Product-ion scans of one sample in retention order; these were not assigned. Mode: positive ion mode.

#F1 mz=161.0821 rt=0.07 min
161.0821:999 134.0716:238 121.0638:285 120.0559:910 119.0607:229 111.0555:66 96.0449:332 95.0610:307 93.0452:774 79.0298:69 68.0501:409 63.9734:370 63.9697:318 54.0345:115

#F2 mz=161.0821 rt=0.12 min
161.0821:999 134.0709:218 121.0637:313 120.0557:793 119.0603:180 111.0551:81 107.0604:62 96.0447:158 95.0607:219 93.0451:667 92.0496:83 79.0294:70 68.0501:304 54.0345:49

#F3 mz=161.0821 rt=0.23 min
161.0822:999 134.0713:223 121.0638:287 120.0558:719 119.0604:199 111.0553:63 96.0448:211 95.0607:236 93.0452:612 92.0499:73 79.0296:152 69.0452:66 68.0501:310 67.0296:64

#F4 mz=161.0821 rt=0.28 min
161.0821:999 134.0710:166 121.0639:268 120.0557:779 119.0603:152 111.0553:59 107.0607:52 96.0448:203 95.0606:224 93.0451:607 92.0498:45 79.0295:156 68.0501:323 54.0344:50

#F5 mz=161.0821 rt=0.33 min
161.0820:999 134.0713:96 121.0636:327 120.0556:832 119.0605:214 96.0446:293 95.0607:154 93.0451:620 92.0499:49 79.0295:83 69.0452:70 68.0500:254 67.0297:52 54.0345:73

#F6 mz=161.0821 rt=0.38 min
161.0820:999 134.0711:191 121.0638:295 120.0557:676 119.0605:181 108.0558:113 96.0448:243 95.0607:206 94.0404:53 93.0452:594 92.0498:54 79.0295:62 68.0501:360 54.0345:72

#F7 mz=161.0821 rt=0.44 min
161.0820:999 136.0507:52 134.0711:149 121.0634:294 120.0558:695 119.0604:163 96.0447:184 95.0606:160 93.0451:666 79.0294:173 69.0453:100 68.0500:437 67.0295:44 54.0344:70

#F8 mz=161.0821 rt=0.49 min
161.0819:999 134.0715:113 121.0634:332 120.0559:817 119.0606:232 111.0555:59 108.0559:67 96.0448:207 95.0609:174 93.0451:680 92.0498:111 79.0297:88 68.0501:377 54.0345:100

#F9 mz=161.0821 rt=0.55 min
161.0822:999 134.0714:223 121.0634:243 120.0557:823 119.0606:221 96.0447:236 95.0607:248 93.0451:561 79.0295:174 69.0453:78 68.0501:355 67.0295:70 66.0344:54 54.0345:61

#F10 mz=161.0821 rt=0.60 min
161.0822:999 134.0713:273 121.0642:304 120.0558:914 119.0606:186 111.0559:71 96.0449:214 95.0608:188 93.0451:592 92.0496:54 79.0298:158 68.0501:336 66.0341:49 54.0344:77

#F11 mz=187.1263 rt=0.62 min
125.0186:60 88.0221:357 84.0887:63 63.9733:999 56.0246:55

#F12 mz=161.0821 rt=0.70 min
161.0822:999 134.0712:214 121.0635:180 120.0558:883 119.0608:187 111.0556:58 96.0447:265 95.0606:171 93.0452:641 92.0498:53 79.0295:73 68.0500:269 67.0297:55 54.0345:86

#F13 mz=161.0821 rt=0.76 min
161.0821:999 134.0713:95 121.0636:248 120.0558:864 119.0605:218 111.0556:64 96.0447:272 95.0606:203 93.0451:683 92.0500:74 79.0294:92 69.0452:72 68.0501:328 54.0345:64

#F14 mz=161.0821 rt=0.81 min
161.0814:999 134.0707:193 121.0632:416 120.0552:743 119.0851:120 119.0600:120 111.0551:76 105.0697:130 96.0443:164 95.0602:139 93.0447:455 92.0494:70 79.0291:158 68.0498:248

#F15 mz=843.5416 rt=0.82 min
566.2473:76 565.2437:332 537.2493:49 522.2563:55 521.2544:304 504.2466:222 503.2436:999 493.2621:34 492.2105:42 491.2054:74 477.2643:47

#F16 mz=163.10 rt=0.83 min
131.9741:253 113.9637:999 112.9669:50 90.9480:102 84.9600:98 72.9376:266

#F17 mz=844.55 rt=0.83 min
566.2474:174 565.2441:289 538.2532:40 537.2507:67 522.2577:149 521.2548:293 505.2502:43 504.2468:537 503.2438:999 492.2122:79 491.2057:76 477.2655:60 69.0704:35

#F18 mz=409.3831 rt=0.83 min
163.1480:124 161.1322:99 149.1325:188 147.1168:100 137.1325:838 135.1169:223 123.1170:331 121.1013:234 109.1015:525 107.0859:177 95.0859:999 93.0703:101 81.0704:606 69.0705:123

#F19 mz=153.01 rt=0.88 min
148.9770:218 141.0160:161 130.9665:151 123.0084:999 122.9424:150 118.0162:114 111.9686:153 109.0111:547 101.0137:350 79.0217:519 72.9377:143 71.9299:137 63.0071:220 61.0113:236

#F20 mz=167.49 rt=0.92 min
157.0109:331 152.9303:362 150.9510:194 134.9559:130 134.9197:999 116.9093:164 114.9863:110 90.9480:147 79.0217:577 78.0139:374 72.9375:92 71.9298:116 62.9906:210 61.0113:239

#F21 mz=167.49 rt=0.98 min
157.0109:447 152.9302:341 150.9510:173 143.9671:77 134.9561:118 134.9197:999 116.9094:184 90.9481:150 79.0217:543 78.0139:290 72.9376:97 71.9298:110 62.9905:144 61.0113:244

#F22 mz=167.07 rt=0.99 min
167.0702:999 157.0108:375 152.9302:211 150.9508:109 142.9666:121 134.9197:646 123.0443:87 116.9093:125 114.9864:69 90.9481:120 79.0217:387 78.0139:212 62.9906:124 61.0113:170

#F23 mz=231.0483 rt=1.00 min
231.0484:211 213.1593:42 170.9555:44 148.9707:39 131.1178:45 114.0915:217 85.9801:999 61.0114:81

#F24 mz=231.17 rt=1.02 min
214.1439:55 213.1596:121 131.1179:199 115.0949:51 114.0915:999 101.0600:43 85.9801:214 55.0549:47

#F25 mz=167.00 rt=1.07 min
157.0110:706 152.9303:356 150.9511:166 143.9664:116 142.9669:371 141.0163:110 134.9198:999 116.9094:177 90.9482:161 79.0217:593 78.0140:279 71.9299:116 62.9906:140 61.0113:287

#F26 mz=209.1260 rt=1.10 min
209.1259:864 204.9384:61 203.9383:999 186.9276:75 185.9639:463 185.9278:337 167.9538:219 152.9304:50 149.9426:50 145.0681:189 134.9201:160 81.0704:341 79.0548:46 79.0217:50

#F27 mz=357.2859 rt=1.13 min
357.2858:536 340.2587:361 339.2754:135 322.2490:108 244.2018:569 228.1786:72 227.1752:991 226.1913:102 209.1649:235 131.1179:336 114.0915:999 113.1076:57 96.0811:161 64.0446:78

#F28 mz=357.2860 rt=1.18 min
357.2862:504 340.2589:329 339.2766:125 322.2513:59 268.8865:80 244.2023:459 228.1788:73 227.1752:999 209.1647:157 193.1017:45 131.1180:300 114.0916:870 96.0812:72 61.0113:80

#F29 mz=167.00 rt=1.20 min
157.0108:798 152.9301:338 150.9512:99 142.9667:378 141.0159:111 139.0001:132 134.9197:999 116.9094:174 90.9481:171 79.0217:501 78.0138:175 71.9298:134 62.9906:124 61.0113:295

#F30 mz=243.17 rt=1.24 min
131.1179:124 115.0949:50 114.0915:999 113.0599:230 85.0652:309 84.9601:54

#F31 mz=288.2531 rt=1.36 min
288.2529:398 202.1800:208 184.1695:36 123.1168:32 102.0916:999 85.0653:54 69.0704:82 62.0606:122

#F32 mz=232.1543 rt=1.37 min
215.1466:32 214.1435:272 132.1019:167 115.0948:40 115.0754:35 114.0915:999 101.0600:38 96.0811:41 69.0705:41 55.0549:53

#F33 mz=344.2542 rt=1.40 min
327.2261:118 326.2434:138 244.2017:136 228.1591:124 227.1752:314 131.1179:167 114.0915:999 96.0811:44 89.0602:94

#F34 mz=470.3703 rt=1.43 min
470.3699:531 453.3434:279 452.3595:163 357.2858:548 340.2587:427 322.2487:371 244.2018:484 228.1591:137 227.1752:873 226.1913:205 209.1648:430 131.1178:239 114.0915:999 96.0811:201

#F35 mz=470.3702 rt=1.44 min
470.3700:308 453.3458:185 452.3585:144 358.2888:130 357.2858:348 340.2583:296 322.2486:271 244.2018:410 227.1752:737 226.1913:180 209.1649:392 131.1179:180 114.0915:999 96.0812:207

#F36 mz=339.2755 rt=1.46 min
339.2753:999 322.2496:22 227.1752:130 226.1905:34 209.1648:59 131.1177:24 114.0915:274 113.1075:25 96.0811:116

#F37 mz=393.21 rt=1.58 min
393.2092:999 383.8336:10 266.1828:62 237.0302:9 150.0267:94 149.0231:116 127.8973:9 71.0864:12 57.0705:19

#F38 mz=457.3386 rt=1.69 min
440.3117:81 439.3277:141 357.2874:72 340.2593:155 339.2758:44 327.2270:96 244.2014:171 228.1595:159 227.1751:471 226.1910:77 209.1650:63 131.1179:140 114.0915:999 96.0811:129

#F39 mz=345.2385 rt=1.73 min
327.2276:227 245.1864:146 229.1626:45 228.1593:594 227.1749:82 132.1019:158 115.0952:33 115.0757:37 114.0915:999 96.0811:64

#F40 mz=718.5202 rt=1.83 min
718.5199:999 619.3904:7 595.1154:8 448.8829:7 68.9067:6 56.9489:6

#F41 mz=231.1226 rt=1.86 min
231.1217:72 175.0963:168 159.0441:38 157.0859:172 139.0752:58 129.0909:54 121.0647:41 111.0806:368 93.0703:50 84.0894:39 83.0860:999 69.0705:136 57.0342:149 55.0549:149

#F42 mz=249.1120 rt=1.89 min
249.1119:999 231.1016:230 216.0783:119 204.0780:342 199.0752:110 189.0909:293 187.0752:573 171.0804:185 161.0960:262 159.0804:754 157.0648:177 143.0853:95 131.0856:337 129.0700:214

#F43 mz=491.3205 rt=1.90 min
491.3206:999 380.9447:6 96.7747:16 63.6444:102

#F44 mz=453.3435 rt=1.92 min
453.3431:522 436.3349:79 435.3327:354 340.2590:111 339.2749:120 323.2528:93 322.2487:659 228.1593:307 227.1753:180 226.1910:304 209.1647:917 114.0915:999 113.1075:169 96.0811:368

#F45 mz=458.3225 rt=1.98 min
440.3110:234 358.2699:137 341.2426:260 340.2582:68 327.2273:62 245.1856:204 229.1635:33 228.1591:647 227.1754:139 209.1644:87 132.1018:75 114.0915:999 96.0813:137

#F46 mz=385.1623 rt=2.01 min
385.1621:999 309.8233:26 114.0912:107 110.9692:27

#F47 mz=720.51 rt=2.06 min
720.5076:999 212.9515:16 132.1683:16 52.0278:14

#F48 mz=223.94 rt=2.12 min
178.9458:67 177.9567:154 165.0065:204 155.9746:240 151.9583:63 136.9352:56 118.9248:85 105.9172:58 90.9479:97 72.9376:69 71.9298:164 62.0191:999 61.0112:73 55.9349:94

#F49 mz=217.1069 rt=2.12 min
217.1069:211 173.0808:387 157.0108:69 156.0735:72 155.0702:999 129.0547:106 127.0755:72 111.0443:586 101.0600:143 89.0601:80 89.0238:42 87.0445:49 83.0496:177 55.0549:90

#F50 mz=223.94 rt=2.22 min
177.9561:218 165.0064:239 156.9819:91 155.9746:292 137.0115:45 136.9353:68 118.9249:86 93.0703:69 90.9479:97 72.9377:69 71.9298:149 62.0191:999 61.0111:65 55.9350:106

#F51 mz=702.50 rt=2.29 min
702.4964:863 701.4935:999

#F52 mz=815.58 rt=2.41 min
815.5803:999 487.2944:5 408.0707:6 63.9939:78

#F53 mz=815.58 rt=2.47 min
815.5802:999 415.3641:6 392.6682:6 63.9924:63 63.9885:12

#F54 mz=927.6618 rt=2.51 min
927.6613:999 64.3589:13

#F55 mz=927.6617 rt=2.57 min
927.6608:999

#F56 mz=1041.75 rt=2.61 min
1041.7478:999 1040.7454:850

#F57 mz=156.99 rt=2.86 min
144.9656:41 133.9744:168 133.9501:55 126.9554:91 125.0024:999 115.9640:687 113.9639:36 110.0712:59 106.9920:646 97.0078:287 92.9483:67 78.9974:103 74.9380:209 53.9397:83

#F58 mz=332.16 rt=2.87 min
332.1570:88 314.1476:149 313.1427:360 296.1356:340 295.1324:999 277.1212:98 271.1317:209 257.0795:102 255.1007:95 229.0856:291 204.0734:88 203.0699:496 203.0336:161 114.0914:338

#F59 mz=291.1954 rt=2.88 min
215.1427:999 187.1109:212 173.1319:179 161.0957:538 149.0961:283 135.1166:187 135.0801:206 133.1010:195 123.0802:218 121.1011:191 109.0650:218 107.0858:282 83.0494:182 81.0702:181

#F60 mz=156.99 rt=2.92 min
133.9743:164 133.9500:58 126.9553:107 125.0024:999 115.9640:686 113.9635:40 110.0712:48 106.9920:650 97.0078:282 92.9483:76 78.9974:122 74.9379:211 72.9375:44 53.9397:71

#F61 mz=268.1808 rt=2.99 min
268.1808:98 195.0915:451 175.1231:120 74.0969:999 63.8930:34 63.8893:161

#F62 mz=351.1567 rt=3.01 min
351.1560:999 336.1328:127 318.6909:12 262.9668:11 256.2267:13 148.0231:11 114.0913:74 65.0818:10

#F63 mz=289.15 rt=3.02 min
289.1524:228 196.0950:214 195.0915:999 94.0654:105

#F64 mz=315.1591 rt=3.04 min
297.1475:299 279.1380:270 255.1377:166 243.1011:499 237.1267:268 229.0858:751 217.0856:999 205.0856:454 203.0697:656 201.0910:154 187.0752:195 185.0948:184 185.0598:180 111.0806:388

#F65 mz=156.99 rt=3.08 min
144.9657:44 133.9744:183 133.9497:56 126.9553:96 125.0024:999 115.9640:783 113.9638:41 110.0713:58 106.9920:672 97.0078:302 92.9484:87 78.9973:106 74.9380:227 53.9397:86

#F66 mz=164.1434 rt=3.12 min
164.1429:999 147.0435:17 140.9720:27 135.9449:33 131.9739:116 118.9423:28 113.9637:376 107.0855:32 105.9346:35 100.0244:30 90.9480:71 84.9599:48 72.9377:95 55.9350:64

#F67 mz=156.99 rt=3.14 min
133.9743:206 133.9498:65 126.9552:90 125.0023:999 115.9640:899 113.9638:43 110.0714:49 106.9920:683 97.0078:314 92.9483:82 78.9973:120 74.9379:261 72.9375:50 53.9397:92

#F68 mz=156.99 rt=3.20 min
133.9745:226 133.9501:62 126.9553:101 125.0025:999 115.9641:934 113.9638:49 110.0715:66 106.9921:653 97.0079:296 92.9484:112 78.9974:115 74.9380:287 72.9376:56 53.9397:80

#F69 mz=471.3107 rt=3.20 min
215.1434:739 201.1271:941 187.1481:639 173.1326:999 159.1166:953 147.1167:673 145.1008:980 137.0960:529 133.1012:519 121.1012:895 119.0857:659 109.1015:739 107.0855:488 64.0054:730

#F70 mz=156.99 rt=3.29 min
144.9657:51 133.9744:226 133.9504:50 126.9553:106 125.0024:952 115.9641:999 110.0713:53 106.9921:624 97.0078:285 92.9483:104 78.9974:105 74.9380:290 72.9376:44 53.9397:74

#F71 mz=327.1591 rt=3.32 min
327.1584:278 310.1523:60 309.1481:618 291.1365:131 267.1358:184 266.1297:173 244.1048:103 243.1012:999 239.1061:48 225.0899:44 163.0755:132 137.0598:195 133.0647:60 131.0487:37

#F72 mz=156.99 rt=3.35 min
133.9744:203 133.9499:52 126.9553:96 125.0024:999 115.9641:863 113.9636:43 110.0714:51 106.9920:637 97.0078:308 92.9483:101 78.9974:118 74.9379:275 72.9375:39 53.9397:72

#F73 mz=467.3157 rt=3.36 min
233.1534:225 205.1584:203 199.1477:215 187.1475:219 185.1327:194 175.1123:208 173.1322:252 159.1166:999 147.1167:197 145.1011:356 133.1012:298 119.0855:323 109.1013:232 107.0858:208

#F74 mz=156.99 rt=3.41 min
133.9744:219 133.9501:54 126.9554:90 125.0024:970 115.9641:999 113.9638:44 110.0715:55 106.9921:639 97.0078:300 92.9483:93 78.9974:104 74.9380:285 72.9376:47 53.9397:67

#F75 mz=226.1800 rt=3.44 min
226.1797:378 181.0856:247 180.1743:999 163.1478:583 121.1011:414 107.0857:371 97.1014:459 95.0858:533 93.0701:253 83.0859:766 81.0703:659 69.0704:286 67.0548:206 55.0548:203

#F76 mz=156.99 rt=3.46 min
133.9745:228 133.9503:56 126.9554:100 125.0025:992 115.9641:999 113.9638:44 110.0714:52 106.9921:606 97.0079:299 92.9484:109 78.9974:99 74.9380:277 72.9376:53 53.9397:59

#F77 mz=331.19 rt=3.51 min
331.1895:999 313.1797:338 295.1693:452 277.1582:538 267.1737:401 262.1345:449 248.1188:209 227.1063:550 225.1263:191 213.0907:585 211.1114:409 209.0960:192 199.1114:338 173.0956:215

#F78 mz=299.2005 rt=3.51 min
299.1999:661 281.1895:304 239.1419:101 227.1419:103 225.1268:258 213.1270:999 211.1115:426 199.1109:109 197.0954:97 187.1114:441 185.0959:100 173.0962:218 147.0802:250 111.0805:251

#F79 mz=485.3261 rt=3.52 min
247.1688:804 219.1740:937 187.1478:415 173.1324:530 171.1166:360 159.1166:657 157.1009:999 145.1009:537 135.0803:370 133.1010:431 121.1011:435 109.1013:399 107.0857:458 95.0859:475

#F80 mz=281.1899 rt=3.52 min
281.1896:352 239.1421:138 238.1357:68 225.1270:280 212.1153:117 211.1114:999 199.1112:113 197.0957:130 185.0957:92 173.0959:113 147.0802:66 109.1013:71 95.0857:79 83.0859:76

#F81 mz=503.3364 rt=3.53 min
247.1692:399 187.1480:558 185.1324:442 173.1326:694 171.1167:512 159.1168:940 157.1011:999 147.1165:416 145.1009:592 133.1013:547 119.0859:413 109.1013:490 107.0857:559 95.0859:593

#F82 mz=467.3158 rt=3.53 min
247.1692:251 215.1428:253 187.1478:245 173.1324:326 171.1167:295 159.1167:712 157.1010:999 145.1011:367 135.0805:239 125.0960:242 121.1011:255 119.0856:270 107.0857:288 95.0858:237

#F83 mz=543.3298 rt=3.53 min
543.3290:999 526.3212:53 525.3188:278 88.9575:10

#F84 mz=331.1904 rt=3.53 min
331.1894:999 313.1798:472 295.1702:648 278.1617:441 277.1581:844 267.1734:675 262.1347:775 248.1190:430 239.1429:380 227.1063:745 213.0908:996 211.1115:728 199.1114:698 173.0960:446

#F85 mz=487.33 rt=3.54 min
248.1723:677 247.1694:534 220.1776:999 219.1742:832 160.1199:582 159.1169:743 158.1045:659 157.1009:993 145.1011:745 135.0803:477 121.1012:579 119.0858:569 107.0858:610 95.0858:737

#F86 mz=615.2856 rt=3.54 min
557.2571:367 556.2502:225 545.2492:236 540.2130:193 539.2433:364 527.2452:752 509.2260:240 499.2115:240 481.1982:315 441.1711:999 305.0836:211 114.0911:185 52.9386:150

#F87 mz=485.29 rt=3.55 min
247.1689:819 219.1741:999 201.1271:490 177.0907:463 173.1324:572 159.1166:859 157.1010:935 149.0960:492 145.1011:652 135.1168:423 135.0804:449 121.1012:482 107.0857:499 95.0858:497

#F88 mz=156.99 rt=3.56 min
133.9745:249 133.9500:48 126.9554:87 125.0025:958 115.9641:999 113.9638:52 110.0714:51 106.9921:627 97.0079:272 92.9484:105 78.9975:101 74.9380:305 72.9376:52 53.9397:60

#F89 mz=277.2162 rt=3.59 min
277.2159:629 135.1168:467 133.1010:323 121.1012:477 119.0855:319 109.1013:311 107.0856:793 105.0703:306 95.0857:594 93.0702:999 81.0704:654 79.0547:506 69.0704:339 67.0547:614

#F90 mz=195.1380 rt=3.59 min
195.1379:271 159.1165:256 149.1320:256 135.1167:701 133.1011:485 118.9249:282 107.0857:315 95.0858:405 93.0702:684 91.0546:332 90.9480:272 81.0703:999 79.0547:295 67.0547:494

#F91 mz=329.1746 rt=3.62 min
329.1744:999 311.1639:271 293.1525:277 283.1687:465 265.1584:308 250.1347:152 243.1016:329 241.0859:161 227.1069:335 225.0912:523 213.0907:213 199.0744:159 97.0651:167 95.0859:621

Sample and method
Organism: Euphorbiaceae
Mass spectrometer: Q-Exactive Plus
Preparation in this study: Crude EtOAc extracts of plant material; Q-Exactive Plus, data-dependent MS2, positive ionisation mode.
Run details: setting: New Caledonia; extract: ethyl acetate; material: plant crude extract; method: Q-Exactive Plus, ddMS2, positive mode
Dataset: New Caledonian Euphorbiaceae part1
MassIVE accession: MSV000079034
